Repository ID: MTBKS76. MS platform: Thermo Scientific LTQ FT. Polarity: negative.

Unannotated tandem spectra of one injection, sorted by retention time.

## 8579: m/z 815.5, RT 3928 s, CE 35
[293.3, 2] [537.2, 38] [538.2, 9] [555.3, 2] [559.2, 100] [560.1, 24] [577.4, 3] [745.9, 3] [756.1, 7] [766.4, 7] [769.0, 7] [770.0, 2] [770.7, 2]

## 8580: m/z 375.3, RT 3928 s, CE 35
[270.9, 4] [286.1, 3] [286.9, 3] [290.0, 4] [290.9, 4] [296.1, 2] [306.1, 9] [307.1, 5] [308.0, 4] [310.0, 2] [315.9, 3] [316.8, 3] [328.8, 32] [329.8, 36] [330.7, 100] [331.8, 16] [332.9, 4] [357.0, 3]

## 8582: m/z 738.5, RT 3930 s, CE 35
[279.2, 100] [280.2, 13] [458.2, 3] [476.2, 15] [477.3, 3]

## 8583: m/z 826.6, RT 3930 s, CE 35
[764.4, 13] [766.3, 100] [767.4, 23]

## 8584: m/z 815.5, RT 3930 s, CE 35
[537.2, 36] [538.2, 9] [559.2, 100] [560.2, 27] [561.2, 2] [745.3, 2] [747.4, 2] [754.3, 3] [756.2, 8] [766.4, 7] [767.7, 4] [769.0, 5]

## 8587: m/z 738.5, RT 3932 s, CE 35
[279.2, 100] [280.1, 17] [476.3, 16] [477.2, 3]

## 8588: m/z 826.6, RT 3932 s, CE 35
[764.3, 11] [766.2, 100] [767.3, 14] [779.2, 2]

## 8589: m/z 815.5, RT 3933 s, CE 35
[294.1, 2] [537.3, 32] [538.3, 8] [559.1, 100] [560.1, 20] [561.0, 3] [745.5, 3] [754.1, 3] [756.5, 4] [766.2, 7] [767.8, 4] [768.9, 5] [769.7, 5]

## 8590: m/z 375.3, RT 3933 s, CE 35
[199.6, 2] [286.8, 3] [289.8, 2] [291.1, 4] [305.9, 3] [306.9, 2] [307.9, 4] [316.9, 5] [328.7, 50] [329.9, 43] [330.8, 100] [331.8, 32] [332.8, 6] [357.7, 5]

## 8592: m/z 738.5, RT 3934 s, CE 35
[279.2, 100] [280.3, 16] [476.1, 15] [691.0, 2]

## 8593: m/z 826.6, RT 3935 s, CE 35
[764.3, 11] [766.3, 100] [767.4, 21]

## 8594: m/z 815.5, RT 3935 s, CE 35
[537.2, 32] [538.2, 7] [559.2, 100] [560.1, 28] [561.1, 2] [745.6, 3] [748.2, 2] [756.2, 6] [756.9, 4] [766.4, 4] [767.6, 9] [769.3, 4] [795.4, 3]

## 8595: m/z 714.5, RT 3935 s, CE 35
[253.2, 48] [254.4, 6] [255.2, 50] [256.3, 4] [267.2, 7] [277.2, 37] [278.2, 8] [279.2, 100] [280.2, 21] [281.2, 22] [282.3, 3] [450.6, 4] [452.2, 24] [453.3, 5] [459.3, 9] [461.1, 4] [476.1, 4] [477.8, 6] [478.4, 10] [578.6, 3] [644.2, 3] [645.6, 3] [656.7, 4] [666.4, 6] [668.0, 7] [668.7, 4] [671.0, 10] [694.3, 5]

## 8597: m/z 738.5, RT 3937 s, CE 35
[279.2, 100] [280.2, 16] [476.2, 14] [477.3, 2]

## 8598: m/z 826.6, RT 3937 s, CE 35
[279.3, 2] [764.3, 12] [765.5, 10] [766.3, 100] [767.4, 18] [780.1, 3]

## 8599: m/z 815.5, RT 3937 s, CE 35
[537.2, 35] [538.3, 4] [555.3, 3] [559.2, 100] [560.1, 27] [731.0, 2] [746.2, 2] [754.3, 3] [755.9, 7] [764.5, 2] [766.5, 4] [767.8, 8] [768.7, 5] [769.7, 5]

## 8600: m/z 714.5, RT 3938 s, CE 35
[253.1, 35] [254.2, 8] [255.1, 48] [256.1, 5] [267.2, 6] [277.2, 35] [278.2, 8] [279.1, 100] [280.3, 15] [281.2, 22] [282.3, 3] [432.3, 2] [450.3, 8] [452.1, 15] [453.1, 7] [458.2, 3] [459.3, 5] [460.1, 5] [464.2, 2] [478.2, 9] [578.6, 4] [644.9, 3] [656.6, 3] [666.6, 5] [668.0, 8] [669.2, 3] [670.8, 13] [699.4, 2]

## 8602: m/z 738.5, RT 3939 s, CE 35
[279.2, 100] [280.1, 15] [476.1, 14] [477.2, 4]

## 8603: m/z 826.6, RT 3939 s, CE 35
[764.4, 14] [765.6, 13] [766.3, 100] [767.3, 24]

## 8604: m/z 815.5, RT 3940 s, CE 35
[537.2, 32] [538.3, 10] [555.3, 3] [559.2, 100] [560.2, 27] [561.4, 4] [745.8, 2] [755.8, 3] [756.6, 3] [764.4, 4] [766.2, 4] [768.0, 5] [768.8, 5] [769.5, 2]

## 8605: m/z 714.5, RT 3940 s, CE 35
[253.2, 58] [254.4, 7] [255.2, 41] [256.3, 7] [267.2, 12] [276.5, 3] [277.2, 34] [278.1, 6] [279.2, 100] [280.3, 21] [281.3, 26] [282.3, 4] [450.3, 7] [452.2, 24] [453.3, 8] [459.1, 13] [460.2, 3] [465.0, 4] [478.1, 10] [645.1, 3] [646.6, 6] [656.9, 3] [666.5, 5] [667.4, 4] [668.2, 5] [669.1, 5] [670.8, 7] [694.3, 5]

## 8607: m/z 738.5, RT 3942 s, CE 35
[279.2, 100] [280.3, 16] [476.2, 14] [477.3, 3] [668.4, 4]

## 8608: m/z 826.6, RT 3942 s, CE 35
[764.2, 15] [766.2, 100] [767.4, 20]

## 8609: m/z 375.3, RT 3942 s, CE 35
[270.0, 2] [285.7, 2] [290.7, 8] [306.4, 6] [307.1, 7] [307.8, 6] [309.8, 5] [311.9, 3] [316.1, 4] [317.0, 2] [328.6, 54] [329.9, 53] [330.7, 100] [331.7, 33] [332.7, 8] [334.9, 2] [347.2, 2] [355.2, 3] [356.3, 3] [357.0, 3] [359.2, 5] [360.0, 2]

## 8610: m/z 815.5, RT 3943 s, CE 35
[537.3, 42] [538.4, 6] [555.3, 3] [559.2, 100] [560.2, 19] [571.5, 2] [745.9, 3] [754.0, 3] [756.2, 7] [764.4, 3] [766.4, 6] [767.6, 7] [768.5, 6] [769.3, 6]

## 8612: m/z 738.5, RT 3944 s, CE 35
[279.2, 100] [280.2, 14] [476.2, 16] [477.3, 3]

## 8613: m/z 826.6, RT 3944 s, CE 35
[764.2, 12] [765.4, 10] [766.3, 100] [767.3, 23] [780.2, 3]

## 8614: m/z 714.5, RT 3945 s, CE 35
[253.3, 33] [254.4, 5] [255.2, 44] [256.2, 5] [267.3, 9] [277.2, 37] [278.4, 7] [279.2, 100] [280.4, 16] [281.2, 26] [282.3, 5] [434.3, 2] [450.2, 6] [451.2, 4] [452.2, 19] [458.2, 3] [459.2, 4] [476.2, 4] [478.4, 6] [576.7, 5] [578.3, 2] [646.0, 5] [646.7, 4] [656.8, 6] [667.8, 5] [668.7, 4] [669.9, 3] [671.0, 8]

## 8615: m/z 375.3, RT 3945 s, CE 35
[276.6, 3] [279.2, 4] [287.0, 2] [288.6, 4] [291.0, 7] [306.1, 5] [307.0, 7] [309.8, 4] [316.3, 3] [322.3, 2] [327.9, 4] [328.7, 47] [329.8, 36] [330.9, 100] [331.9, 26] [333.0, 4] [341.3, 3] [356.1, 3] [357.1, 3] [358.1, 5]

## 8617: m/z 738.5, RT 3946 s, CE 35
[279.2, 100] [280.3, 18] [476.3, 17] [477.2, 3] [668.4, 2]

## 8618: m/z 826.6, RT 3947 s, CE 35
[764.3, 15] [765.6, 9] [766.4, 100] [767.3, 16]

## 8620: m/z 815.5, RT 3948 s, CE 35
[537.2, 29] [538.3, 7] [559.2, 100] [560.3, 21] [571.4, 2] [746.3, 3] [747.3, 3] [748.2, 3] [756.5, 4] [766.4, 6] [767.7, 4] [768.7, 5] [769.5, 2] [781.2, 3]

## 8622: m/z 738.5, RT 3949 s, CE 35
[279.2, 100] [280.2, 16] [476.2, 15] [477.3, 3]

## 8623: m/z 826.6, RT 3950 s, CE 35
[279.3, 2] [764.4, 15] [765.8, 14] [766.4, 100] [767.4, 22] [780.5, 2]

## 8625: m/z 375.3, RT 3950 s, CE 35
[191.0, 2] [197.1, 2] [289.3, 4] [290.6, 4] [305.2, 2] [305.9, 7] [306.8, 6] [308.0, 5] [312.6, 3] [313.2, 4] [315.9, 4] [316.9, 10] [318.9, 2] [328.7, 50] [329.8, 42] [330.7, 100] [331.8, 26] [332.8, 10] [335.1, 3] [347.0, 4] [356.2, 3] [356.9, 4] [358.0, 3] [375.4, 3]

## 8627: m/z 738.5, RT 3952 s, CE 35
[279.2, 100] [280.2, 16] [476.2, 16] [477.3, 3]

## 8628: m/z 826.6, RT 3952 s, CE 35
[279.2, 2] [764.3, 13] [766.2, 100] [767.3, 14]

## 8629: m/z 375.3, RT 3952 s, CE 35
[261.9, 2] [271.1, 3] [279.0, 3] [289.9, 2] [291.0, 4] [306.0, 5] [306.9, 2] [310.0, 3] [317.0, 3] [328.7, 41] [329.7, 32] [330.7, 100] [331.8, 19] [332.6, 4] [335.6, 2] [355.0, 2]

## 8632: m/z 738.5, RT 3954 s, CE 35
[279.2, 100] [280.3, 15] [476.1, 14] [477.3, 3]

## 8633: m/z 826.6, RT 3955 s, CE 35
[279.3, 3] [756.2, 2] [764.3, 15] [765.7, 25] [766.3, 100] [767.4, 21] [777.9, 2] [780.2, 2]

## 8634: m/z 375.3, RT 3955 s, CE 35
[198.9, 2] [290.6, 5] [305.9, 7] [306.9, 5] [310.1, 3] [316.0, 5] [316.6, 3] [328.7, 43] [329.7, 39] [330.7, 100] [331.8, 17] [333.0, 5]

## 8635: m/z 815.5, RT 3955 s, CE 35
[537.2, 29] [538.3, 8] [555.3, 3] [559.2, 100] [560.2, 24] [747.5, 3] [756.6, 4] [764.2, 2] [766.3, 5] [767.4, 3] [768.3, 3] [768.9, 4] [769.8, 4]

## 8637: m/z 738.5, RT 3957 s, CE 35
[279.2, 100] [280.3, 13] [458.1, 2] [476.1, 17] [477.1, 2] [668.5, 2]

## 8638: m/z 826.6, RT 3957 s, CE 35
[764.3, 11] [766.2, 100] [767.4, 20] [780.2, 2]

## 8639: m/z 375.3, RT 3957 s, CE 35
[271.2, 3] [288.8, 4] [290.1, 2] [291.0, 4] [305.8, 4] [306.9, 4] [307.8, 3] [309.9, 4] [311.8, 3] [315.9, 4] [324.2, 3] [328.6, 37] [329.9, 56] [330.9, 100] [331.8, 23] [332.8, 7] [339.9, 2] [356.1, 3] [357.1, 3] [359.1, 2] [375.4, 4]

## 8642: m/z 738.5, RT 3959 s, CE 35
[279.2, 100] [280.2, 13] [476.3, 13] [477.3, 3]

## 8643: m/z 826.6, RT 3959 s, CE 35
[764.3, 11] [765.5, 9] [766.3, 100] [767.3, 21] [778.1, 2] [780.3, 3]

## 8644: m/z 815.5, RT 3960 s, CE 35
[537.2, 36] [538.2, 9] [555.2, 2] [559.2, 100] [560.1, 26] [561.2, 3] [678.5, 2] [746.5, 2] [756.3, 4] [764.3, 3] [766.5, 6] [768.0, 5] [769.0, 6] [770.1, 2]

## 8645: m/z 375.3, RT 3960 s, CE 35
[232.8, 2] [277.1, 4] [287.5, 3] [290.0, 4] [291.0, 3] [305.9, 3] [307.1, 8] [308.0, 9] [309.8, 4] [311.0, 2] [316.8, 6] [317.4, 2] [328.7, 34] [329.8, 49] [330.8, 100] [331.8, 19] [332.8, 4] [357.1, 2]

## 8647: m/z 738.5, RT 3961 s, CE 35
[279.2, 100] [280.2, 15] [476.2, 17] [477.4, 5]

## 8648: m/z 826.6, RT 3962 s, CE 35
[764.3, 11] [766.2, 100] [767.3, 17]
